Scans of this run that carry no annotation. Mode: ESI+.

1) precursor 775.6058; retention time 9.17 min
337.2337:5 461.3717:4 489.3905:4 507.3656:6 521.3758:5 522.3818:4 563.4347:4 577.4512:4 578.4614:5 605.4734:7 645.5127:8 646.5216:4 773.6641:32 775.6082:100

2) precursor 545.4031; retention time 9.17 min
181.0819:5 543.3826:3 545.4018:100

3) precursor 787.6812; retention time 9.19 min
333.2724:1 420.4228:14 421.4195:4 422.4277:2 437.4483:28 438.4510:11 439.4564:1 463.3790:3 477.3958:3 785.4672:1 785.7906:8 787.6804:100

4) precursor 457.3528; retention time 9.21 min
197.0786:5 457.3539:100

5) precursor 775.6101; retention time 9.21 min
167.1486:3 323.1509:4 451.3492:3 489.3964:4 591.4633:4 605.4805:4 619.4869:5 645.5116:9 646.5189:5 773.6650:28 775.6110:100

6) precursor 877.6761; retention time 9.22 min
748.5905:27 874.7186:21 875.6823:17 877.6725:100

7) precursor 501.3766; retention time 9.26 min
179.1052:4 501.3790:100

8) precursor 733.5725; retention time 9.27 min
181.0850:5 197.0782:4 265.1404:100 266.1461:13 409.2935:5 447.3512:6 491.4190:5 503.4046:6 504.3988:4 517.4282:4 545.4529:4 605.4708:21 606.4893:7 607.4886:4 731.6203:10

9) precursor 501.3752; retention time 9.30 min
181.0870:5 403.9321:4 501.3744:100

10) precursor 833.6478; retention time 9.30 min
407.3052:6 486.4336:17 487.4370:7 549.4077:5 703.5477:28 704.5513:5 831.4510:6 831.6710:41 833.6492:100

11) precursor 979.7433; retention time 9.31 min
435.3441:3 567.3908:4 609.4412:3 849.6542:9 850.6431:8 977.7272:3 979.7448:100

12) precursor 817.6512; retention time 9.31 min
391.2814:17 503.4118:5 504.4046:5 815.6379:7 815.7010:9 817.6496:100

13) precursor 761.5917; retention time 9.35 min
461.3816:5 462.3634:6 475.3813:8 631.4956:10 632.4658:4 635.5131:6 758.6097:4 759.6259:4 761.5938:100

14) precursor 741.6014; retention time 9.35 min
267.1202:3 331.2612:4 433.3295:29 434.3339:7 611.5059:18 612.5009:8 738.5037:4 739.5171:4 741.5992:100

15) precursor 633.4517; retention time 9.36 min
255.1179:5 633.4498:100

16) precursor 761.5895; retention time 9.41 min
197.0799:7 293.1715:8 363.2439:5 405.2963:5 447.3396:4 605.4882:7 632.4909:6 635.5181:13 648.5366:4 758.6325:5 759.6412:9 761.5940:100

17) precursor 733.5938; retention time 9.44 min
295.1543:5 447.3373:7 449.3613:5 451.2996:5 601.5090:5 605.5056:6 730.6033:7 731.6176:22 733.5951:100

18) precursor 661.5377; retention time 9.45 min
193.0846:9 661.5425:100

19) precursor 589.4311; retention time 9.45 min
177.0826:5 221.1144:6 237.1137:5 308.2934:8 587.4409:7 587.5435:8 589.4284:100

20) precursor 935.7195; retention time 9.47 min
805.6089:11 807.5927:11 933.6961:8 935.7230:100

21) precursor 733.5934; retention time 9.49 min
350.3410:6 449.3646:7 450.3619:5 451.3510:5 587.4982:7 605.5042:4 730.6015:4 731.6118:34 733.5952:100

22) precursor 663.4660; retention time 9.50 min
209.0743:4 251.0874:4 661.5379:14 663.4663:100

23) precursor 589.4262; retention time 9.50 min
195.0957:4 587.5158:10 587.5482:13 589.4265:100

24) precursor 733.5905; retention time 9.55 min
195.0950:3 393.2983:4 407.3110:3 408.3150:4 564.4337:3 600.5060:7 601.5140:3 729.6019:7 730.6013:100 731.6021:27

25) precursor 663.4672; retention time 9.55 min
181.0839:5 237.1078:5 661.4434:5 661.5433:8 663.4658:100

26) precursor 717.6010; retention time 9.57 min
291.2322:1 449.3617:5 450.3628:2 591.4982:3 715.5892:1 717.6013:100

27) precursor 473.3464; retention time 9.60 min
471.3340:5 473.3481:100

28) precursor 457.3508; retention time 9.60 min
457.3524:100

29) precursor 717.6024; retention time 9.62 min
449.3610:6 450.3639:1 715.5920:1 717.6019:100

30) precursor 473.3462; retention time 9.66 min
471.3252:8 473.3460:100

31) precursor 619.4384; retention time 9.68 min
413.9740:3 475.9860:3 477.9893:8 540.0095:19 558.0194:8 559.0219:3 617.4310:6 619.4398:100

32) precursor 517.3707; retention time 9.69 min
195.0962:4 515.3497:7 515.4337:3 517.3720:100

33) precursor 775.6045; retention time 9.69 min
391.2899:6 646.4975:5 775.6082:100

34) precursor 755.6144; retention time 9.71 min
153.0949:1 303.2311:2 304.2337:1 345.2749:4 346.2720:1 433.3293:25 434.3309:6 435.3394:1 625.5178:16 626.5200:8 627.5291:1 713.5698:1 752.5252:2 755.6163:100

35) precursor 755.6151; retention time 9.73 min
303.2302:3 345.2751:2 433.3284:24 434.3344:6 435.3328:2 583.4644:1 625.5156:17 626.5183:7 627.5259:1 714.5721:1 752.5184:1 755.6153:100

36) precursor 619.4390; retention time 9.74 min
329.1642:3 415.9767:4 540.0045:15 558.0089:5 617.4413:4 619.4394:100

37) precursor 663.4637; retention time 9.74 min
379.1720:4 379.2848:9 661.3386:5 661.4548:6 661.5381:100 663.4634:87

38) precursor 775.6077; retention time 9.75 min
307.1836:4 377.2613:6 385.1785:4 447.3410:4 507.3531:4 563.4352:4 645.5029:13 646.5120:4 772.6714:4 773.6506:5 775.6057:100

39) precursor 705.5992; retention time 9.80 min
365.2656:7 435.3471:6 573.4848:29 574.4908:14 575.4954:2 702.5836:3 703.4309:2 703.5860:100 705.5968:29

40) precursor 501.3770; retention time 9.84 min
501.3759:100

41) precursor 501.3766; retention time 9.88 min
209.0788:4 237.0997:3 499.3634:4 501.3772:100

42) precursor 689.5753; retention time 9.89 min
220.1660:100 686.4668:42 687.4584:44 687.5516:88

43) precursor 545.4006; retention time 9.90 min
163.0734:3 211.0936:4 543.3208:3 543.3947:6 545.4020:100

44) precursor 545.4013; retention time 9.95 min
544.3954:4 545.3010:4 545.4025:100

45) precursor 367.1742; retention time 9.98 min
179.0643:61 209.0791:100 237.1099:52 277.1422:55 309.1310:52 365.1970:52

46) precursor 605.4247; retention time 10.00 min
603.4121:10 605.4233:100

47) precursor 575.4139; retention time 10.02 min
181.0816:2 267.1570:2 573.2935:3 573.4259:3 575.4131:100

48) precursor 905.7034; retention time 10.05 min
775.6113:12 901.7716:5 902.7409:5 903.7353:5 905.7047:100

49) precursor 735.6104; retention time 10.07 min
193.0820:4 333.1625:4 337.1597:4 342.3352:5 349.2018:5 605.5101:27 606.5162:13 607.5222:6 732.6206:6 733.5842:7 735.6113:100

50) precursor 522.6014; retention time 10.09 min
163.0765:7 179.0683:5 235.1299:5 237.1116:7 251.1234:5 333.2079:6 519.3871:5 522.5991:100

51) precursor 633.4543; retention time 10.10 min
193.0853:7 197.0824:9 295.1447:6 329.1604:6 633.4538:100

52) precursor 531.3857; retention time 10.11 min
529.3743:3 531.3881:100

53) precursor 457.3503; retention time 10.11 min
457.3516:100

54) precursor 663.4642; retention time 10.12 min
334.2089:5 349.1932:5 661.4496:8 661.5356:14 663.4626:100

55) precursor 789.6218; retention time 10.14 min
420.4200:27 421.4268:19 433.3275:7 437.4463:40 438.4508:20 439.4479:5 489.3946:6 659.5092:7 785.7867:10 786.7857:20 787.6710:14 787.8035:6 789.6248:100

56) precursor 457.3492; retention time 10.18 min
267.1194:4 325.1707:4 457.3475:100

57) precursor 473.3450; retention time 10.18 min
471.3356:4 473.3463:100

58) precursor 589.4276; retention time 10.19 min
587.4910:4 589.4276:100

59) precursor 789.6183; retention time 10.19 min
321.2013:10 420.4174:28 421.4235:14 422.4218:6 433.3294:5 437.4436:32 438.4491:28 439.4558:7 633.5062:5 648.5375:5 786.6661:5 786.7891:18 787.6759:34 787.7878:10 789.6202:100

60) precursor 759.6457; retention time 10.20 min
267.1187:6 477.3893:4 759.6456:100

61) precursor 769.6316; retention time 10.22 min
223.0931:3 345.2717:3 359.2807:3 433.3310:20 434.3333:5 447.3413:4 449.3631:3 639.5324:12 640.5355:6 766.5432:3 767.5291:4 769.6353:100

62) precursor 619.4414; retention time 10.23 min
293.1358:3 328.3239:4 393.9762:3 477.9863:4 540.0104:10 558.0197:4 617.4255:8 619.4393:100

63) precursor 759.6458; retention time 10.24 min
181.0827:3 193.0836:3 477.3900:6 759.6473:100

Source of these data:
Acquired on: maXis
Method: LC-MS/MS, maXis Q-ToF, positive mode
Run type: standard
Material: synthetic acyl ester mixture with fatty acid C7:0
Dataset: Synthetic mixtures of acyl esters
